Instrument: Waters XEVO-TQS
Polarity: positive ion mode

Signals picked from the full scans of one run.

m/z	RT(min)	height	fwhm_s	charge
552.336	18.33	4.5e6	51	-
345.958	18.33	4.4e6	32	-
578.836	18.33	4.2e6	25	-
552.080	18.33	4.1e6	54	-
742.633	18.33	4.1e6	19	-
279.317	18.39	6.0e6	199	-
305.500	18.39	5.9e6	155	-
742.249	18.39	4.4e6	60	-
136.808	18.44	6.1e6	60	-
847.155	18.44	5.5e6	19	-
742.121	18.44	5.3e6	123	-
810.608	18.49	5.5e6	76	-
576.020	18.49	5.4e6	54	-
785.262	18.49	5.2e6	114	-
336.996	18.49	4.7e6	19	-
361.130	18.49	4.7e6	76	-
796.143	18.49	4.4e6	47	-
361.002	18.49	4.0e6	32	-
227.974	18.54	4.8e6	79	-
605.016	18.54	4.8e6	19	-
225.733	18.60	5.9e6	139	-
809.968	18.60	5.6e6	35	-
579.284	18.65	6.2e6	70	-
359.786	18.65	6.1e6	202	-
578.260	18.65	5.8e6	82	-
278.677	18.65	5.7e6	41	-
226.373	18.65	5.6e6	25	-
770.348	18.65	5.4e6	73	-
137.128	18.65	5.3e6	123	-
137.192	18.65	5.2e6	57	-
576.404	18.65	4.8e6	35	-
132.390	18.65	4.7e6	60	-
124.771	18.65	4.6e6	38	-
137.256	18.70	5.0e6	38	-
576.148	18.70	4.6e6	32	-
158.447	18.70	4.6e6	54	-
798.319	18.70	4.2e6	38	-
146.987	18.76	5.4e6	22	-
136.744	18.76	5.0e6	19	-
768.620	18.76	5.0e6	32	-
211.265	18.81	5.3e6	16	-
227.846	18.81	3.9e6	28	-
150.445	18.86	6.3e6	38	-
742.313	18.86	5.4e6	174	-
165.106	18.86	5.3e6	32	-
228.166	18.86	4.9e6	28	-
742.441	18.91	4.8e6	28	-
125.220	18.97	5.9e6	161	-
311.838	18.97	5.8e6	60	-
311.966	18.97	5.6e6	32	-
125.156	18.97	5.5e6	155	-
601.367	18.97	5.1e6	57	-
121.954	18.97	4.4e6	57	-
768.428	19.02	5.6e6	54	-
796.399	19.02	5.1e6	89	-
312.414	19.02	4.0e6	25	-
137.064	19.07	5.9e6	85	-
603.608	19.07	5.5e6	22	-
768.492	19.07	4.8e6	32	-
798.255	19.07	4.6e6	63	-
601.495	19.07	4.6e6	19	-
575.956	19.12	5.6e6	28	-
149.612	19.12	5.1e6	79	-
228.294	19.12	4.8e6	54	-
147.179	19.12	4.3e6	16	-
278.741	19.18	6.0e6	206	-
155.182	19.18	5.4e6	57	-
345.894	19.18	4.6e6	32	-
333.731	19.28	5.9e6	51	-
601.431	19.34	5.1e6	41	-
154.798	19.39	5.3e6	25	-
125.284	19.44	6.0e6	168	-
742.249	19.44	5.4e6	22	-
579.028	19.44	5.2e6	44	-
577.876	19.44	4.8e6	47	-
796.143	19.44	4.7e6	28	-
784.750	19.49	5.1e6	32	-
154.862	19.55	5.1e6	63	-
312.030	19.60	6.3e6	139	-
125.156	19.60	5.4e6	25	-
810.416	19.60	4.7e6	25	-
246.604	19.65	6.0e6	206	-
125.028	19.86	6.4e6	89	-
145.323	19.86	6.0e6	35	-
312.094	19.92	6.3e6	158	-
121.954	19.92	5.8e6	16	-
333.731	19.92	5.1e6	28	-
311.774	19.92	4.6e6	63	-
228.102	20.02	6.2e6	136	-
311.966	20.02	5.9e6	38	-
311.902	20.02	5.5e6	66	-
227.974	20.07	5.9e6	60	-
204.095	20.07	5.7e6	51	-
251.597	20.07	5.6e6	51	-
252.301	20.13	5.3e6	57	-
204.159	20.13	4.5e6	13	-
122.275	20.23	5.4e6	63	-
203.774	20.28	5.4e6	25	-
141.097	20.39	5.8e6	44	-
90.647	20.39	5.4e6	22	-
304.988	20.44	6.1e6	44	-
204.479	20.50	6.2e6	44	-
141.033	20.50	6.1e6	22	-
226.309	20.50	5.5e6	19	-
140.841	20.50	4.9e6	22	-
185.657	20.60	6.3e6	25	-
224.965	20.60	6.1e6	41	-
209.984	20.60	6.1e6	76	-
186.873	20.60	5.8e6	47	-
203.902	20.65	6.3e6	155	-
155.054	20.65	6.3e6	73	-
322.208	20.65	5.6e6	38	-
166.514	20.71	6.1e6	19	-
155.246	20.71	5.7e6	22	-
187.129	20.76	5.9e6	82	-
183.416	20.81	6.1e6	38	-
185.593	20.81	5.7e6	25	-
201.534	20.81	5.5e6	22	-
227.014	20.86	5.7e6	16	-
226.117	20.92	6.2e6	35	-
202.686	20.92	5.9e6	66	-
155.182	20.97	6.1e6	44	-
154.798	21.02	6.2e6	111	-
756.395	21.02	5.2e6	16	-
159.152	21.08	6.3e6	35	-
204.159	21.13	6.3e6	82	-
225.029	21.13	6.1e6	54	-
252.301	21.13	6.0e6	104	-
246.924	21.13	5.8e6	22	-
97.817	21.18	6.2e6	111	-
203.262	21.18	5.8e6	22	-
209.856	21.18	5.7e6	73	-
224.901	21.23	6.4e6	35	-
247.180	21.23	5.9e6	28	-
304.860	21.23	5.9e6	193	-
304.796	21.23	5.8e6	28	-
210.112	21.23	5.5e6	38	-
304.732	21.34	6.3e6	38	-
159.088	21.34	6.0e6	51	-
186.937	21.34	6.0e6	54	-
206.527	21.34	5.8e6	32	-
186.873	21.34	5.2e6	32	-
154.862	21.39	6.1e6	98	-
323.937	21.39	6.0e6	142	-
165.298	21.44	6.3e6	101	-
324.001	21.44	6.1e6	38	-
138.600	21.44	5.7e6	19	-
199.549	21.44	5.2e6	60	-
201.534	21.44	5.1e6	57	-
323.745	21.50	6.2e6	139	-
121.954	21.50	5.8e6	38	-
154.670	21.50	5.6e6	41	-
226.117	21.50	5.5e6	63	-
322.208	21.50	5.1e6	44	-
225.989	21.50	4.6e6	16	-
323.681	21.55	5.5e6	155	-
159.024	21.55	5.3e6	60	-
360.682	21.55	4.9e6	114	-
97.753	21.60	5.9e6	79	-
324.065	21.60	5.9e6	193	-
186.745	21.60	5.6e6	32	-
321.440	21.60	5.4e6	104	-
149.868	21.60	5.0e6	22	-
321.504	21.66	6.3e6	38	-
323.617	21.66	5.6e6	82	-
158.768	21.66	5.5e6	38	-
305.372	21.66	5.4e6	28	-
225.861	21.66	4.6e6	57	-
185.593	21.71	5.6e6	38	-
333.731	21.76	5.4e6	38	-
150.189	21.76	4.9e6	51	-
159.152	21.81	5.8e6	19	-
251.533	21.81	5.6e6	25	-
175.029	21.81	4.8e6	44	-
203.966	21.87	5.2e6	54	-
158.896	21.92	6.0e6	63	-
210.497	21.92	4.9e6	32	-
122.018	21.97	6.0e6	25	-
225.797	22.02	4.6e6	22	-
210.112	22.08	5.3e6	22	-
326.049	22.08	5.3e6	57	-
325.985	22.08	4.8e6	79	-
324.001	22.13	5.6e6	139	-
204.095	22.13	5.6e6	54	-
122.146	22.13	4.9e6	16	-
185.336	22.18	6.1e6	120	-
303.708	22.18	6.0e6	60	-
165.298	22.24	6.2e6	73	-
155.118	22.24	5.9e6	79	-
159.088	22.24	4.9e6	44	-
154.990	22.34	6.0e6	28	-
325.793	22.34	5.6e6	95	-
174.901	22.34	4.6e6	32	-
223.237	22.39	5.4e6	44	-
183.416	22.45	6.2e6	32	-
227.718	22.45	5.5e6	41	-
187.129	22.50	5.5e6	51	-
202.622	22.50	4.5e6	19	-
368.044	22.55	6.1e6	41	-
304.796	22.55	5.9e6	63	-
159.152	22.55	5.5e6	70	-
150.125	22.55	5.2e6	32	-
204.030	22.55	5.1e6	57	-
201.470	22.55	4.6e6	51	-
210.048	22.60	5.5e6	70	-
136.296	22.60	5.3e6	19	-
225.989	22.60	5.2e6	28	-
367.980	22.60	5.0e6	70	-
209.984	22.60	4.8e6	13	-
159.024	22.66	5.6e6	13	-
98.202	22.71	5.5e6	89	-
200.445	22.71	5.4e6	28	-
225.157	22.76	5.3e6	92	-
175.029	22.76	5.1e6	70	-
216.899	22.76	4.7e6	19	-
210.112	22.76	4.7e6	25	-
124.259	22.82	5.3e6	32	-
202.686	22.87	5.1e6	82	-
163.249	22.87	4.6e6	19	-
226.117	22.92	6.3e6	63	-
203.198	22.92	6.1e6	70	-
202.302	22.92	5.9e6	47	-
187.193	22.92	5.3e6	51	-
211.329	22.92	5.1e6	32	-
345.958	22.92	4.7e6	19	-
225.797	22.92	4.6e6	32	-
210.497	22.97	4.9e6	38	-
174.965	22.97	4.8e6	38	-
225.221	22.97	4.7e6	44	-
185.529	22.97	4.2e6	38	-
201.406	23.08	5.3e6	25	-
162.097	23.08	5.2e6	76	-
227.142	23.08	5.1e6	19	-
98.138	23.13	6.3e6	28	-
155.118	23.13	4.8e6	41	-
203.838	23.13	4.4e6	35	-
200.445	23.18	5.6e6	70	-
199.613	23.18	5.1e6	120	-
122.018	23.18	4.8e6	22	-
142.954	23.18	4.8e6	28	-
207.552	23.18	4.7e6	35	-
227.078	23.18	4.7e6	85	-
164.529	23.24	4.8e6	32	-
225.989	23.24	4.4e6	25	-
367.916	23.29	5.2e6	70	-
227.014	23.29	4.7e6	19	-
154.926	23.34	5.8e6	47	-
97.817	23.34	5.5e6	25	-
146.923	23.34	4.9e6	22	-
158.768	23.34	4.4e6	38	-
174.837	23.40	5.4e6	82	-
161.905	23.40	5.2e6	51	-
179.190	23.40	5.1e6	35	-
321.440	23.45	4.7e6	47	-
226.950	23.45	4.4e6	28	-
224.709	23.50	5.5e6	76	-
161.969	23.50	5.3e6	76	-
178.998	23.50	5.1e6	66	-
159.536	23.50	5.0e6	79	-
122.146	23.50	4.8e6	38	-
124.259	23.50	4.8e6	89	-
122.211	23.50	4.8e6	22	-
158.832	23.50	4.5e6	32	-
175.093	23.50	4.5e6	22	-
161.713	23.50	4.4e6	16	-
185.593	23.55	5.9e6	123	-
161.777	23.55	5.5e6	63	-
216.707	23.55	4.6e6	38	-
163.249	23.55	4.5e6	25	-
155.182	23.55	4.3e6	47	-
278.997	23.55	4.1e6	28	-
367.980	23.61	5.3e6	32	-
199.549	23.61	5.0e6	25	-
204.095	23.61	4.9e6	19	-
178.870	23.61	4.8e6	57	-
228.294	23.66	4.3e6	16	-
360.810	23.71	5.2e6	19	-
174.773	23.71	4.6e6	44	-
322.208	23.71	4.5e6	47	-
122.082	23.71	4.3e6	79	-
154.798	23.76	5.1e6	60	-
154.862	23.76	4.8e6	16	-
209.984	23.76	4.8e6	66	-
174.709	23.82	4.7e6	25	-
149.996	23.82	4.6e6	41	-
178.742	23.82	4.4e6	54	-
323.937	23.87	5.4e6	41	-
345.894	23.87	5.4e6	89	-
209.856	23.87	5.0e6	44	-
203.966	23.87	5.0e6	19	-
345.830	23.87	4.8e6	25	-
209.792	23.87	4.5e6	25	-
145.259	23.98	5.3e6	47	-
155.118	23.98	4.3e6	19	-
204.030	24.03	5.9e6	22	-
159.024	24.03	4.7e6	32	-
158.447	24.08	5.1e6	51	-
226.822	24.08	4.9e6	47	-
251.533	24.13	5.9e6	95	-
225.157	24.13	4.8e6	25	-
305.564	24.13	4.6e6	25	-
98.074	24.19	4.6e6	41	-
323.681	24.19	4.0e6	25	-
205.375	24.24	5.8e6	123	-
161.969	24.24	4.8e6	25	-
225.221	24.24	4.4e6	25	-
121.890	24.24	4.1e6	22	-
178.934	24.29	5.0e6	35	-
122.146	24.29	4.9e6	28	-
179.126	24.40	5.6e6	111	-
226.181	24.40	4.6e6	54	-
162.609	24.40	4.6e6	28	-
204.095	24.40	4.3e6	19	-
222.596	24.45	6.0e6	60	-
138.664	24.50	5.1e6	54	-
140.649	24.56	4.6e6	25	-
278.933	24.61	4.0e6	19	-
161.713	24.66	4.7e6	35	-
215.106	24.71	4.6e6	13	-
